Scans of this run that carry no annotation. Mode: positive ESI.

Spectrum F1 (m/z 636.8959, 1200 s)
<MZ>356.672 358.801 393.237 400.653 412.719 427.726 428.451 428.988 442.731 484.913 485.814 512.814 525.032 581.193</MZ>
<ab>25 18 21 25 24 17 23 44 18 28 37 20 55 100</ab>

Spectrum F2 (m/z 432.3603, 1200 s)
<MZ>68.982 111.096 119.117 129.080 135.104 281.117 319.309 355.304</MZ>
<ab>5 3 100 4 34 6 7 7</ab>

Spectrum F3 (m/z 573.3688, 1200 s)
<MZ>74.043 75.049 307.018 363.277 371.383 388.125 405.148 443.252 444.322 461.304 499.276 500.344 517.335 555.385</MZ>
<ab>56 10 8 8 7 6 14 33 96 68 26 100 47 8</ab>

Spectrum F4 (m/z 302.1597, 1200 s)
<MZ>54.911 56.987 69.017 85.081 99.039 113.028 123.115 141.146 202.008 213.089</MZ>
<ab>9 5 4 5 100 3 8 6 3 16</ab>

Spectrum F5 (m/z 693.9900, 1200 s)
<MZ>119.010 133.062 384.792 441.723 467.812 509.860 521.535 524.887 532.019 551.990 552.549 556.969 599.804 633.875</MZ>
<ab>100 29 31 23 26 55 22 42 32 48 28 22 25 79</ab>

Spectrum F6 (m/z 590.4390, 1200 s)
<MZ>84.074 104.051 141.035 166.140 167.142 305.911 394.439 395.402 423.260 473.354 479.281 491.426 535.408 573.386</MZ>
<ab>10 13 9 42 17 8 10 21 17 19 100 25 32 9</ab>

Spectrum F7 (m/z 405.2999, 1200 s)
<MZ>57.008 85.052 95.031 109.090 121.109 143.078 148.993 224.044 226.955 298.145 307.214 349.364 363.071 387.309</MZ>
<ab>61 34 21 28 22 21 100 22 29 24 23 25 24 22</ab>

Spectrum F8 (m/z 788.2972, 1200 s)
<MZ>69.048 71.077 81.042 83.037 95.068 97.061 99.047 123.076 212.183 249.230 266.269 267.275 292.280 310.299</MZ>
<ab>4 4 7 6 15 6 4 4 6 5 4 10 5 100</ab>

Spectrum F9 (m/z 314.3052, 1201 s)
<MZ>54.916 56.965 61.961 71.055 81.068 83.083 91.054 92.039 99.076 149.034 149.997 225.166 226.008 286.273</MZ>
<ab>62 17 10 8 33 4 100 51 10 43 32 69 8 5</ab>

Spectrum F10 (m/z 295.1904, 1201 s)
<MZ>57.038 73.022 91.062 225.063 227.017</MZ>
<ab>7 22 22 100 15</ab>

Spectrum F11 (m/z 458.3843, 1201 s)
<MZ>56.966 85.069 89.037 109.088 127.156 139.033 153.051 180.940 185.183 199.106 203.065 308.346 315.116 402.354</MZ>
<ab>9 10 11 23 100 10 25 19 13 27 30 36 18 23</ab>

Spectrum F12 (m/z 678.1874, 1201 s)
<MZ>132.973 165.014 182.197 184.061 357.946 385.771 400.704 427.777 428.214 469.920 511.883 526.836 552.980 554.005</MZ>
<ab>9 8 100 43 10 30 15 21 8 26 41 25 6 47</ab>

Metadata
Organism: Homo sapiens
Mass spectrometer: Orbitrap Eclipse
Sample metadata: method: MS/MS in quadrupole linear ion trap; material: plasma (NIST SRM 1950 reference material)
Data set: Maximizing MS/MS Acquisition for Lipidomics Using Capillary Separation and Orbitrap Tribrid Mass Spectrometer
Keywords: lipidomics, nanoLC, tribrid instrument
Accession: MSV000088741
